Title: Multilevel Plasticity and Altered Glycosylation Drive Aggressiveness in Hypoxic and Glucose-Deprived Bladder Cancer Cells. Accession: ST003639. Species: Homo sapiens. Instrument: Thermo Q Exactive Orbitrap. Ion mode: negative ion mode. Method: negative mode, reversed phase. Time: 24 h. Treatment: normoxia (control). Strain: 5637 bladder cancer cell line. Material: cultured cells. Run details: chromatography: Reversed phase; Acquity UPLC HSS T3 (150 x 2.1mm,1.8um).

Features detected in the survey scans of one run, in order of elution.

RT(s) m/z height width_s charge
29 196.921 8.1e4 35 -
29 174.964 7.7e4 19 -
29 226.913 6.0e4 14 -
29 256.839 5.5e4 28 -
29 176.979 4.5e4 12 -
30 312.896 7.2e4 32 -
30 483.808 6.7e4 25 -
30 318.799 6.3e4 28 -
30 467.836 6.3e4 13 -
30 150.989 6.1e4 24 -
31 343.823 1.7e5 39 -
31 243.909 6.7e4 17 -
31 295.894 6.4e4 22 -
31 283.852 5.8e4 18 -
31 344.958 5.3e4 15 -
33 435.821 5.6e4 8 -
34 223.912 3.0e5 40 -
35 230.883 2.4e5 39 -
35 190.858 8.1e4 19 -
35 252.830 7.0e4 8 -
35 295.833 6.1e4 7 -
35 186.864 5.9e4 7 -
35 168.931 5.3e4 8 -
37 207.941 6.3e4 8 -
38 321.900 4.2e5 5 -
38 293.905 3.8e5 5 -
38 305.927 3.3e5 5 -
38 219.846 3.0e5 38 -
38 354.893 2.8e5 5 -
38 303.913 2.6e5 5 -
38 265.852 2.4e5 32 -
38 294.880 2.3e5 7 -
38 421.841 1.7e5 39 -
38 310.895 1.6e5 7 -
38 311.871 1.5e5 8 -
38 219.863 1.5e5 40 -
38 434.868 1.5e5 22 -
38 153.912 1.4e5 40 -
38 418.893 1.4e5 5 -
38 320.903 1.4e5 7 -
